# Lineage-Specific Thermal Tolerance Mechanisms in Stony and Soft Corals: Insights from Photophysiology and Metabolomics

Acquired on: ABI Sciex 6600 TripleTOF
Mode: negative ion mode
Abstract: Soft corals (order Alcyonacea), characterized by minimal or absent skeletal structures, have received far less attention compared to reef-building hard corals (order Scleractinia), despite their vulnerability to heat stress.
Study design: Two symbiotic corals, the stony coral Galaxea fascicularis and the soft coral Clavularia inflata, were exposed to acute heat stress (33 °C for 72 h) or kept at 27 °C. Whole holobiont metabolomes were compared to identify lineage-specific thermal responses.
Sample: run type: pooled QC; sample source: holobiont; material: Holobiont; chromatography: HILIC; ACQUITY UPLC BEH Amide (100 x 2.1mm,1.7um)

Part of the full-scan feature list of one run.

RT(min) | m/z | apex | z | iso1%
6.09 | 282.096 | 3.3e6 | - | -
6.09 | 486.250 | 1.2e6 | - | -
6.09 | 156.103 | 9.1e5 | - | -
6.09 | 172.098 | 7.8e5 | - | -
6.13 | 162.960 | 9.6e5 | - | -
6.14 | 124.002 | 1.2e7 | - | -
6.14 | 286.974 | 6.4e6 | - | -
6.14 | 204.971 | 5.0e6 | - | -
6.14 | 352.945 | 2.6e6 | - | -
6.14 | 474.941 | 1.3e6 | - | -
6.14 | 392.938 | 1.0e6 | - | -
6.14 | 552.998 | 8.4e5 | - | -
6.14 | 310.935 | 6.9e5 | - | -
6.15 | 622.916 | 3.4e6 | - | -
6.15 | 108.007 | 2.0e6 | - | -
6.15 | 940.808 | 1.4e6 | - | -
6.15 | 600.968 | 1.2e6 | - | -
6.16 | 450.980 | 1.3e7 | 1 | 11
6.16 | 368.977 | 9.2e6 | 1 | 9
6.16 | 757.901 | 3.7e6 | - | -
6.16 | 736.896 | 2.7e6 | - | -
6.16 | 728.880 | 2.1e6 | - | -
6.16 | 863.866 | 2.1e6 | - | -
6.16 | 642.912 | 1.7e6 | - | -
6.16 | 662.908 | 1.5e6 | - | -
6.16 | 705.421 | 1.4e6 | 2 | 104
6.16 | 569.934 | 1.4e6 | - | -
6.16 | 893.388 | 1.4e6 | 2 | 85
6.16 | 801.858 | 1.3e6 | - | -
6.16 | 748.876 | 1.1e6 | - | -
6.16 | 895.843 | 1.1e6 | - | -
6.16 | 707.875 | 1.0e6 | - | -
6.16 | 589.930 | 9.7e5 | - | -
6.16 | 834.844 | 9.2e5 | - | -
6.16 | 475.975 | 7.4e5 | - | -
6.17 | 659.953 | 6.3e6 | - | -
6.17 | 745.920 | 6.0e6 | 1 | 24
6.17 | 638.947 | 5.3e6 | - | -
6.17 | 741.956 | 5.1e6 | 2 | 58
6.17 | 373.010 | 4.6e6 | - | -
6.17 | 586.974 | 4.6e6 | - | -
6.17 | 516.952 | 4.4e6 | - | -
6.17 | 716.900 | 3.2e6 | 1 | 31
6.17 | 729.976 | 3.0e6 | - | -
6.17 | 876.940 | 2.9e6 | - | -
6.17 | 642.981 | 2.8e6 | - | -
6.17 | 122.022 | 2.1e6 | - | -
6.17 | 354.016 | 1.9e6 | - | -
6.17 | 924.867 | 1.9e6 | - | -
6.17 | 179.056 | 1.9e6 | - | -
6.17 | 1059.849 | 1.8e6 | - | -
6.17 | 799.404 | 1.8e6 | - | -
6.17 | 1145.816 | 1.8e6 | - | -
6.17 | 965.866 | 1.7e6 | - | -
6.17 | 478.975 | 1.7e6 | - | -
6.17 | 822.864 | 1.7e6 | - | -
6.17 | 577.949 | 1.6e6 | - | -
6.17 | 689.475 | 1.6e6 | - | -
6.17 | 981.808 | 1.6e6 | - | -
6.17 | 1096.885 | 1.6e6 | - | -
6.17 | 648.474 | 1.5e6 | - | -
6.17 | 1018.848 | 1.5e6 | - | -
6.17 | 1010.831 | 1.5e6 | - | -
6.17 | 934.390 | 1.4e6 | - | -
6.17 | 982.904 | 1.3e6 | - | -
6.17 | 1162.857 | 1.3e6 | - | -
6.17 | 1016.393 | 1.2e6 | - | -
6.17 | 875.845 | 1.2e6 | - | -
6.17 | 1128.775 | 1.0e6 | - | -
6.17 | 977.845 | 1.0e6 | - | -
6.17 | 928.828 | 9.9e5 | - | -
6.17 | 654.893 | 9.2e5 | - | -
6.17 | 619.020 | 7.7e5 | - | -
6.17 | 1130.965 | 7.5e5 | - | -
6.17 | 631.434 | 6.8e5 | - | -
6.18 | 124.002 | 1.5e7 | - | -
6.18 | 844.964 | 1.4e7 | 1 | 19
6.18 | 598.955 | 1.4e7 | 1 | 13
6.18 | 778.992 | 1.3e7 | 1 | 22
6.18 | 263.012 | 1.3e7 | - | -
6.18 | 926.967 | 1.0e7 | 1 | 21
6.18 | 127.001 | 1.0e7 | - | -
6.18 | 774.941 | 9.4e6 | 1 | 14
6.18 | 721.958 | 8.8e6 | 1 | 16
6.18 | 1008.969 | 8.7e6 | 1 | 20
6.18 | 950.928 | 8.3e6 | 1 | 25
6.18 | 884.956 | 8.2e6 | 1 | 33
6.18 | 700.954 | 8.0e6 | - | -
6.18 | 639.955 | 7.8e6 | 1 | 18
6.18 | 692.938 | 7.7e6 | 1 | 19
6.18 | 860.995 | 7.2e6 | 1 | 32
6.18 | 815.943 | 7.1e6 | - | -
6.18 | 827.922 | 6.8e6 | 1 | 20
6.18 | 127.997 | 6.4e6 | - | -
6.18 | 803.959 | 6.3e6 | 1 | 17
6.18 | 880.906 | 6.3e6 | 1 | 23
6.18 | 709.979 | 6.2e6 | 2 | 48
6.18 | 1032.931 | 6.1e6 | 1 | 32
6.18 | 647.972 | 6.1e6 | - | -
6.18 | 720.950 | 5.9e6 | - | -
6.18 | 974.889 | 5.8e6 | 1 | 28
6.18 | 892.886 | 5.8e6 | 1 | 20
6.18 | 794.937 | 5.7e6 | - | -
6.18 | 627.976 | 5.7e6 | 2 | 40
6.18 | 806.918 | 5.7e6 | - | -
6.18 | 909.925 | 5.3e6 | 1 | 20
6.18 | 651.937 | 5.2e6 | 1 | 22
6.18 | 856.944 | 5.1e6 | - | -
6.18 | 715.038 | 4.9e6 | 1 | 22
6.18 | 835.940 | 4.7e6 | - | -
6.18 | 765.917 | 4.6e6 | - | -
6.18 | 1056.892 | 4.5e6 | 1 | 29
6.18 | 847.920 | 4.3e6 | - | -
6.18 | 851.884 | 4.2e6 | 1 | 24
6.18 | 810.883 | 4.2e6 | 1 | 22
6.18 | 818.899 | 4.2e6 | - | -
6.18 | 750.980 | 4.0e6 | - | -
6.18 | 900.904 | 4.0e6 | - | -
6.18 | 921.907 | 3.9e6 | - | -
6.18 | 172.958 | 3.8e6 | - | -
6.18 | 908.917 | 3.7e6 | - | -
6.18 | 1090.972 | 3.6e6 | - | -
6.18 | 782.957 | 3.6e6 | - | -
6.18 | 763.462 | 3.6e6 | 2 | 102
6.18 | 291.007 | 3.5e6 | - | -
6.18 | 933.887 | 3.5e6 | - | -
6.18 | 859.901 | 3.4e6 | - | -
6.18 | 888.921 | 3.4e6 | - | -
6.18 | 871.881 | 3.4e6 | - | -
6.18 | 610.935 | 3.4e6 | - | -
6.18 | 683.914 | 3.3e6 | - | -
6.18 | 722.461 | 3.3e6 | - | -
6.18 | 897.946 | 3.3e6 | - | -
6.18 | 941.903 | 3.2e6 | - | -
6.18 | 826.914 | 3.2e6 | - | -
6.18 | 777.897 | 3.1e6 | 2 | 56
6.18 | 560.978 | 3.1e6 | 1 | 30
6.18 | 1048.962 | 3.0e6 | - | -
6.18 | 1015.889 | 3.0e6 | - | -
6.18 | 1114.934 | 3.0e6 | - | -
6.18 | 962.909 | 2.9e6 | - | -
6.18 | 804.464 | 2.7e6 | - | -
6.18 | 713.437 | 2.7e6 | - | -
6.18 | 455.013 | 2.7e6 | - | -
6.18 | 734.442 | 2.6e6 | 2 | 49
6.18 | 769.881 | 2.5e6 | - | -
6.18 | 904.867 | 2.5e6 | - | -
6.18 | 1039.852 | 2.5e6 | - | -
6.18 | 857.447 | 2.5e6 | - | -
6.18 | 942.998 | 2.4e6 | - | -
6.18 | 787.423 | 2.3e6 | 2 | 98
6.18 | 1003.910 | 2.3e6 | - | -
6.18 | 1022.812 | 2.3e6 | - | -
6.18 | 994.887 | 2.3e6 | - | -
6.18 | 945.868 | 2.2e6 | - | -
6.18 | 970.925 | 2.2e6 | - | -
6.18 | 640.458 | 2.2e6 | 2 | 64
6.18 | 1138.894 | 2.2e6 | - | -
6.18 | 986.870 | 2.2e6 | - | -
6.18 | 701.456 | 2.1e6 | - | -
6.18 | 1027.872 | 2.1e6 | - | -
6.18 | 823.960 | 2.1e6 | 2 | 69
6.18 | 848.422 | 2.1e6 | - | -
6.18 | 1097.893 | 2.1e6 | - | -
6.18 | 828.424 | 2.0e6 | 2 | 65
6.18 | 557.952 | 2.0e6 | - | -
6.18 | 840.406 | 2.0e6 | 2 | 59
6.18 | 869.426 | 2.0e6 | 2 | 132
6.18 | 819.401 | 1.9e6 | - | -
6.18 | 975.391 | 1.9e6 | 2 | 88
6.18 | 1068.872 | 1.8e6 | - | -
6.18 | 746.422 | 1.8e6 | 2 | 81
6.18 | 917.942 | 1.7e6 | - | -
6.18 | 889.425 | 1.7e6 | - | -
6.18 | 1035.886 | 1.7e6 | - | -
6.18 | 751.482 | 1.7e6 | - | -
6.18 | 938.947 | 1.7e6 | - | -
6.18 | 209.004 | 1.6e6 | - | -
6.18 | 1109.874 | 1.6e6 | - | -
6.18 | 951.428 | 1.6e6 | 2 | 127
6.18 | 942.406 | 1.6e6 | - | -
6.18 | 314.969 | 1.6e6 | - | -
6.18 | 660.454 | 1.6e6 | - | -
6.18 | 901.405 | 1.6e6 | - | -
6.18 | 836.441 | 1.6e6 | - | -
6.18 | 910.427 | 1.5e6 | 2 | 70
6.18 | 537.016 | 1.5e6 | - | -
6.18 | 1051.831 | 1.5e6 | - | -
6.18 | 922.408 | 1.5e6 | - | -
6.18 | 845.464 | 1.5e6 | - | -
6.18 | 783.459 | 1.5e6 | - | -
6.18 | 883.862 | 1.4e6 | - | -
6.18 | 1047.868 | 1.4e6 | - | -
6.18 | 1088.868 | 1.4e6 | - | -
6.18 | 1023.906 | 1.4e6 | - | -
6.18 | 860.404 | 1.3e6 | - | -
6.18 | 1154.925 | 1.2e6 | - | -
6.18 | 954.388 | 1.2e6 | - | -
6.18 | 995.389 | 1.2e6 | - | -
6.18 | 1133.834 | 1.2e6 | - | -
6.18 | 436.019 | 1.1e6 | - | -
6.18 | 770.384 | 1.1e6 | - | -
6.18 | 587.476 | 1.1e6 | - | -
6.18 | 877.443 | 1.1e6 | - | -
6.18 | 725.419 | 1.0e6 | - | -
6.18 | 979.503 | 1.0e6 | - | -
6.18 | 272.013 | 1.0e6 | - | -
6.18 | 1129.869 | 9.8e5 | - | -
6.18 | 806.987 | 9.7e5 | - | -
6.18 | 210.000 | 9.2e5 | - | -
6.18 | 75.663 | 8.5e5 | - | -
6.18 | 946.370 | 8.4e5 | - | -
6.18 | 70.338 | 8.3e5 | - | -
6.18 | 1172.977 | 8.3e5 | - | -
6.18 | 1038.842 | 8.3e5 | - | -
6.18 | 1042.493 | 8.2e5 | - | -
6.18 | 463.012 | 7.9e5 | - | -
6.18 | 393.972 | 7.4e5 | - | -
6.18 | 1011.927 | 7.4e5 | - | -
6.18 | 557.978 | 6.8e5 | - | -
6.19 | 591.025 | 1.4e7 | 1 | 16
6.19 | 868.925 | 1.2e7 | 1 | 21
6.19 | 786.922 | 1.0e7 | 1 | 22
6.19 | 733.940 | 1.0e7 | 1 | 12
6.19 | 903.005 | 9.0e6 | 1 | 27
6.19 | 753.936 | 7.7e6 | 1 | 11
6.19 | 668.977 | 7.0e6 | 1 | 15
6.19 | 802.953 | 6.7e6 | - | -
6.19 | 712.935 | 6.7e6 | 1 | 15
6.19 | 839.904 | 6.1e6 | 1 | 19
6.19 | 798.902 | 5.7e6 | - | -
6.19 | 966.959 | 5.5e6 | 1 | 27
6.19 | 688.973 | 5.2e6 | - | -
6.19 | 671.934 | 4.5e6 | - | -
6.19 | 618.951 | 4.2e6 | - | -
6.19 | 990.920 | 3.9e6 | 1 | 75
6.19 | 606.970 | 3.9e6 | - | -
6.19 | 985.008 | 3.6e6 | 1 | 27
6.19 | 998.850 | 3.5e6 | 1 | 40
6.19 | 103.015 | 3.4e6 | - | -
6.19 | 775.443 | 3.2e6 | - | -
6.19 | 630.932 | 3.1e6 | - | -
6.19 | 912.883 | 3.1e6 | - | -
6.19 | 816.445 | 3.1e6 | - | -
6.19 | 791.982 | 3.0e6 | - | -
6.19 | 953.884 | 3.0e6 | - | -
6.19 | 1072.923 | 3.0e6 | - | -
6.19 | 663.917 | 2.8e6 | - | -
6.19 | 681.459 | 2.7e6 | - | -
6.19 | 1080.854 | 2.7e6 | - | -
6.19 | 830.879 | 2.5e6 | - | -
6.19 | 929.923 | 2.5e6 | - | -
6.19 | 807.421 | 2.3e6 | - | -
6.19 | 693.440 | 2.2e6 | 2 | 69
6.19 | 669.480 | 2.1e6 | 2 | 52
6.19 | 744.911 | 2.0e6 | - | -
6.19 | 73.000 | 2.0e6 | - | -
6.19 | 881.407 | 1.9e6 | 2 | 75
6.19 | 754.438 | 1.9e6 | - | -
6.19 | 675.898 | 1.9e6 | 2 | 52
6.19 | 795.440 | 1.8e6 | - | -
6.19 | 565.969 | 1.8e6 | - | -
6.19 | 652.439 | 1.8e6 | 2 | 65
6.19 | 1092.832 | 1.7e6 | - | -
6.19 | 789.878 | 1.7e6 | - | -
6.19 | 932.878 | 1.7e6 | - | -
6.19 | 957.849 | 1.7e6 | - | -
6.19 | 370.011 | 1.6e6 | - | -
6.19 | 1014.881 | 1.6e6 | - | -
6.19 | 770.976 | 1.6e6 | - | -
6.19 | 852.386 | 1.5e6 | 2 | 64
6.19 | 766.418 | 1.5e6 | - | -
6.19 | 545.973 | 1.5e6 | - | -
6.19 | 1006.866 | 1.5e6 | - | -
6.19 | 1044.913 | 1.5e6 | - | -
6.19 | 724.983 | 1.5e6 | - | -
6.19 | 673.028 | 1.5e6 | - | -
6.19 | 288.008 | 1.4e6 | - | -
6.19 | 898.448 | 1.4e6 | - | -
6.19 | 167.007 | 1.3e6 | - | -
6.19 | 905.368 | 1.3e6 | - | -
6.19 | 672.436 | 1.3e6 | - | -
6.19 | 1063.812 | 1.3e6 | - | -
6.19 | 540.913 | 1.3e6 | - | -
6.19 | 1124.812 | 1.3e6 | - | -
6.19 | 1100.851 | 1.3e6 | - | -
6.19 | 599.457 | 1.3e6 | - | -
6.19 | 930.426 | 1.2e6 | - | -
6.19 | 452.014 | 1.2e6 | - | -
6.19 | 987.372 | 1.2e6 | - | -
6.19 | 781.862 | 1.2e6 | - | -
6.19 | 1057.396 | 1.1e6 | 2 | 117
6.19 | 82.112 | 1.1e6 | - | -
6.19 | 664.420 | 1.1e6 | - | -
6.19 | 1076.887 | 1.1e6 | - | -
6.19 | 1196.936 | 1.1e6 | - | -
6.19 | 872.384 | 1.1e6 | - | -
6.19 | 886.467 | 1.1e6 | 2 | 85
6.19 | 1040.354 | 1.0e6 | - | -
6.19 | 1067.012 | 9.9e5 | - | -
6.19 | 958.944 | 9.8e5 | - | -
6.19 | 619.452 | 9.6e5 | - | -
6.19 | 185.018 | 9.3e5 | - | -
6.19 | 1046.773 | 8.3e5 | - | -
6.19 | 206.005 | 8.1e5 | - | -
6.19 | 232.965 | 7.8e5 | - | -
6.19 | 956.840 | 7.4e5 | - | -
6.19 | 1141.850 | 7.4e5 | - | -
6.19 | 607.473 | 6.8e5 | - | -
6.20 | 704.919 | 7.4e6 | 1 | 20
6.20 | 724.916 | 3.8e6 | - | -
6.20 | 916.847 | 2.6e6 | - | -
6.20 | 396.971 | 2.1e6 | - | -
6.20 | 842.861 | 1.9e6 | - | -
6.20 | 695.895 | 1.8e6 | - | -
6.20 | 1104.814 | 1.7e6 | - | -
6.20 | 1121.856 | 1.5e6 | - | -
6.20 | 969.829 | 1.2e6 | - | -
6.20 | 581.915 | 1.1e6 | - | -
6.20 | 758.403 | 1.1e6 | - | -
6.20 | 684.416 | 9.4e5 | - | -
6.20 | 374.005 | 9.4e5 | - | -
6.20 | 831.382 | 9.1e5 | - | -
6.20 | 936.844 | 9.0e5 | - | -
6.20 | 717.401 | 8.6e5 | 2 | 112
6.20 | 643.978 | 8.2e5 | - | -
6.20 | 717.005 | 7.2e5 | - | -
6.21 | 331.000 | 1.0e6 | - | -
6.21 | 264.016 | 8.9e5 | - | -
6.23 | 434.949 | 4.2e6 | - | -
6.23 | 556.944 | 2.5e6 | - | -
6.23 | 270.942 | 1.2e6 | - | -
6.23 | 474.941 | 1.1e6 | - | -
6.24 | 100.986 | 6.7e5 | - | -
6.25 | 193.035 | 6.5e5 | - | -
6.26 | 180.030 | 4.6e6 | - | -
6.26 | 226.072 | 3.8e6 | - | -
6.26 | 212.057 | 1.1e6 | - | -
6.27 | 99.020 | 9.2e6 | - | -
6.27 | 236.114 | 2.4e6 | - | -
6.27 | 486.250 | 1.6e6 | - | -
6.27 | 310.151 | 8.2e5 | - | -
6.27 | 182.047 | 6.7e5 | - | -
6.27 | 168.032 | 6.3e5 | - | -
6.28 | 115.040 | 9.4e5 | - | -
6.31 | 103.004 | 9.2e5 | - | -
6.31 | 110.000 | 7.3e5 | - | -
6.32 | 242.080 | 1.5e6 | - | -
6.37 | 146.046 | 1.1e7 | 1 | 5
6.37 | 267.072 | 2.9e6 | - | -
6.37 | 168.028 | 2.6e6 | - | -
6.37 | 128.035 | 1.8e6 | - | -
6.37 | 250.031 | 1.6e6 | 1 | 11
6.37 | 102.056 | 1.3e6 | - | -
6.37 | 332.034 | 6.7e5 | - | -
6.38 | 91.030 | 8.6e6 | - | -
6.38 | 136.052 | 8.2e5 | - | -
6.40 | 134.047 | 7.0e5 | - | -
6.40 | 241.012 | 6.9e5 | - | -
6.41 | 221.067 | 6.3e5 | - | -
6.42 | 214.049 | 5.0e6 | - | -
6.42 | 159.031 | 9.4e5 | - | -
6.42 | 159.042 | 6.6e5 | - | -
6.42 | 145.062 | 6.5e5 | - | -
6.43 | 87.009 | 2.4e6 | - | -
6.45 | 99.020 | 9.4e6 | - | -
6.46 | 126.970 | 3.3e6 | - | -
6.46 | 82.030 | 3.2e6 | - | -
6.46 | 101.024 | 8.8e5 | - | -
6.47 | 149.995 | 6.5e6 | - | -
6.47 | 278.981 | 1.6e6 | 1 | 14
6.47 | 177.041 | 1.6e6 | - | -
6.47 | 118.005 | 1.3e6 | - | -
6.47 | 104.035 | 1.0e6 | - | -
6.47 | 129.019 | 7.9e5 | - | -
6.47 | 144.067 | 7.6e5 | - | -
6.47 | 195.051 | 6.5e5 | - | -
6.48 | 239.077 | 1.5e7 | 1 | 9
6.48 | 161.046 | 6.5e6 | 1 | 7
6.48 | 93.009 | 5.4e6 | - | -
6.48 | 359.119 | 1.9e6 | - | -
6.48 | 222.062 | 1.0e6 | - | -
6.48 | 99.009 | 8.8e5 | - | -
6.48 | 215.033 | 6.7e5 | - | -
6.49 | 122.036 | 2.0e6 | - | -
6.52 | 273.038 | 2.9e6 | - | -
6.52 | 341.109 | 2.3e6 | 1 | 13
6.52 | 401.130 | 1.4e6 | - | -
6.52 | 552.999 | 9.4e5 | 1 | 27
6.53 | 106.005 | 7.1e5 | - | -
6.54 | 87.020 | 5.3e6 | - | -
6.54 | 635.002 | 8.3e5 | - | -
6.56 | 529.038 | 6.4e5 | 1 | 32
6.58 | 87.020 | 5.2e6 | 1 | 3
6.60 | 236.870 | 1.5e6 | - | -
6.60 | 503.162 | 1.5e6 | 1 | 21
6.60 | 486.250 | 9.7e5 | - | -
6.60 | 162.893 | 8.5e5 | - | -
6.61 | 141.017 | 8.3e6 | - | -
6.61 | 240.871 | 3.7e6 | - | -
